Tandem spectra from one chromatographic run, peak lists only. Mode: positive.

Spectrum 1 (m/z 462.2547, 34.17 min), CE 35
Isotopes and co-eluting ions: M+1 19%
283.0881 999

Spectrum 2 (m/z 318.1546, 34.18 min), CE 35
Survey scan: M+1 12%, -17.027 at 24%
120.9634 48
156.1221 46
179.0479 50
180.0944 77
187.0621 145
204.9418 694
229.1045 298
247.0103 549
265.0662 999
300.2461 140
301.0070 920

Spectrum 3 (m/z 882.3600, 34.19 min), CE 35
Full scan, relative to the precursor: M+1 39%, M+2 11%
428.3182 999
605.5458 685
616.2836 842
721.3365 358
751.0479 461
865.4451 532

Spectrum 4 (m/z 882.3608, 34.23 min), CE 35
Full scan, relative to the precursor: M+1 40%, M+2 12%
464.0259 372
479.1006 682
590.9998 285
598.6160 999
613.2309 285
638.6768 919
666.3853 488
702.2372 401
704.9050 680
718.6310 227
720.1977 314
750.2102 430
777.5008 371
796.0991 363
833.6202 401
864.1282 569

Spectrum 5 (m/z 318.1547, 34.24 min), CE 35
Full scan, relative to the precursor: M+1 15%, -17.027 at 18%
121.0043 60
179.1754 46
180.0775 68
186.9802 141
205.0052 730
228.9879 306
247.0623 577
265.1329 999
300.8484 961

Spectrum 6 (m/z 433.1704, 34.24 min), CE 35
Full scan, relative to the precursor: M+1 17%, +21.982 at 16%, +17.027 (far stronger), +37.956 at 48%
150.9821 113
257.1095 160
258.8557 64
261.2373 64
263.2356 70
269.1385 63
270.8130 222
273.9782 69
283.1011 825
283.7768 140
286.9137 70
300.3112 100
300.9793 242
345.3951 69
358.2457 206
366.8684 160
369.3257 133
370.3511 102
378.8056 75
389.2576 299
397.2938 317
400.2447 64
403.2959 84
404.2638 91
405.2680 197
415.3226 999
423.8084 294
426.7148 306

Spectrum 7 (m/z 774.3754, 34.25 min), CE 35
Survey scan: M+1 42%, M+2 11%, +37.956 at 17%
287.1414 350
310.1537 99
338.7985 130
355.1080 345
465.0662 212
472.6998 109
491.0563 120
506.8177 201
516.3417 140
526.2360 599
537.2673 130
566.7671 460
570.1789 359
598.4786 183
607.1955 130
612.2309 230
633.3119 227
639.3173 123
642.4236 312
645.0899 999
653.1713 282
681.0928 241
705.3994 322
711.3276 111
738.1799 299
739.5854 158
756.2877 377
765.2399 567

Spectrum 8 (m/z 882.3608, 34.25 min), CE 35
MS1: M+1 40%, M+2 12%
407.4577 623
504.9402 624
559.4386 999
586.1037 450
721.4571 869
750.0999 589
816.7856 822
822.6473 624
825.7183 378
839.2089 308

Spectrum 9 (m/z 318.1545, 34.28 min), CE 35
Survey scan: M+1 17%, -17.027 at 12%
121.0046 43
179.0352 66
180.0825 74
187.0699 155
204.9305 696
229.0811 327
247.0071 579
264.9598 999
300.9996 798

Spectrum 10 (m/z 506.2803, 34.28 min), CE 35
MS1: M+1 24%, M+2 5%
327.1571 999

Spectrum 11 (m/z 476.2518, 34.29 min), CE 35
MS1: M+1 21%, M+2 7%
147.0172 48
233.0648 832
251.0232 999
394.3291 63
395.1024 324
412.8505 665

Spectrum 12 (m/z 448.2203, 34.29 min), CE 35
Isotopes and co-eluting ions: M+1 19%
200.0411 195
210.2101 195
211.8708 80
239.2409 108
247.0950 126
251.1042 189
266.1853 160
270.8899 291
279.0956 241
285.2585 222
286.2403 385
287.2453 266
300.2007 107
301.2263 197
315.2945 143
319.7451 286
360.2926 153
363.2668 340
370.4414 114
373.2029 98
388.0114 99
396.8434 150
400.1432 65
404.2736 472
412.2226 999
430.2315 329

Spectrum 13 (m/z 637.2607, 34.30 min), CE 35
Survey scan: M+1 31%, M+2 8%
188.0852 377
205.0153 640
327.1955 65
474.2069 999
475.2197 536

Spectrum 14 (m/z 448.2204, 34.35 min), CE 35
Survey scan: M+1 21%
153.0985 200
219.0504 227
237.0152 143
240.9563 128
247.2464 271
287.1384 308
289.1002 381
293.3241 404
296.8472 999
301.1218 213
307.7164 227
313.0537 185
319.1406 156
326.9148 171
329.0724 185
352.2502 380
359.2629 228
390.4407 128
406.2116 156
412.5024 723
413.1464 367
430.3424 429
431.2267 380
433.8177 481

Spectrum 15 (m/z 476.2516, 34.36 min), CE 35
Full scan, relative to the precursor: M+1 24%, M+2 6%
233.0435 965
251.0157 999
394.8972 455
412.3938 162
413.0267 590

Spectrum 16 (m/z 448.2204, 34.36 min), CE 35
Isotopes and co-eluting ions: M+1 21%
145.0106 942
150.0559 44
162.8440 381
167.0931 350
175.1192 96
187.0766 142
198.9992 49
205.0266 287
217.1518 912
229.1512 158
235.0173 999
247.0664 155
253.0932 114
258.0142 54
258.7858 212
265.0344 351
271.0703 72
287.0759 398
288.1471 699
294.3465 68
295.0721 318
300.2816 114
300.9028 604
318.1387 80
379.0297 45
414.5032 60
415.1635 45
432.7903 427

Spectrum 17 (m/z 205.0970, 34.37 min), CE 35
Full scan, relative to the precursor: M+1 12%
188.0278 999

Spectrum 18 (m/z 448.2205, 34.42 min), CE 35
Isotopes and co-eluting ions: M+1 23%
286.1832 114
314.1005 59
316.3102 78
412.2755 149
412.8936 999
426.4978 50
430.1066 60

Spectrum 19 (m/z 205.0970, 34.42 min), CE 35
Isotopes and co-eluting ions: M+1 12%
187.9880 999

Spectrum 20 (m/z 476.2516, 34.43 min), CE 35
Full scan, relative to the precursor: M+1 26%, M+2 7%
147.0241 41
233.0938 923
251.0535 999
394.8582 456
412.8621 770

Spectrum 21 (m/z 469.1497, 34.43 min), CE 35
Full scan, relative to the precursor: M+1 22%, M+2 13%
206.0416 62
306.2866 57
368.1430 96
433.3684 90
450.3958 136
451.3168 999

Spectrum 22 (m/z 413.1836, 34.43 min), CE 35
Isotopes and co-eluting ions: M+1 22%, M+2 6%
188.9782 56
190.9548 48
233.0596 978
251.1584 999
310.1312 62
394.8993 830
396.4384 44

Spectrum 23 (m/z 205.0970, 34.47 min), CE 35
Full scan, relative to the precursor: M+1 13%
188.0396 999

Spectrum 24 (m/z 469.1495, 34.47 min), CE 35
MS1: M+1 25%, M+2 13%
306.2327 41
433.1278 65
450.5119 259
451.2628 999

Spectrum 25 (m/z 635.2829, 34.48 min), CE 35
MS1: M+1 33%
233.0365 760
251.0302 619
395.0013 298
412.7968 999
472.1686 210
473.3007 168
617.1202 198

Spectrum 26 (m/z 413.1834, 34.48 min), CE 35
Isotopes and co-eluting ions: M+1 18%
213.2553 47
233.0523 999
251.1399 948
301.1559 84
313.3030 87
355.1770 114
365.1524 61
387.3284 73
393.0681 75
394.8979 879
395.7173 41

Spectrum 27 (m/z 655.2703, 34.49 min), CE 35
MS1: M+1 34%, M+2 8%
188.0366 373
205.0288 999
397.0552 202
415.1367 125

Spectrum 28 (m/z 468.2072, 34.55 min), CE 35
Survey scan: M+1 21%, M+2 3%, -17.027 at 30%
305.2245 248
306.1646 122
397.2467 108
414.1091 117
414.9637 333
431.1445 67
432.2589 177
433.1325 99
448.7333 57
450.2481 410
451.1252 999

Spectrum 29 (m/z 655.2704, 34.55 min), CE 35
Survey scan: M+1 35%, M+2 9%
188.1411 366
189.1279 143
205.0287 999
206.1101 502
397.1045 151
398.0668 104
415.2341 140
416.1650 92
578.3951 40
612.3502 45

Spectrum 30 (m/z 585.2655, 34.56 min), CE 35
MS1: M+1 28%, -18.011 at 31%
188.0076 428
204.9824 999
423.3004 439
424.3596 54
567.1205 54

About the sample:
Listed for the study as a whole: Petroselinum crispum, blank sample
MS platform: LTQ-FT (Thermo Fisher Scientific)
This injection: tissue: shoot; treatment: greenhouse grown, 34S labeled; organism: Petroselinum crispum
Dataset: LC-MS analysis of parsley
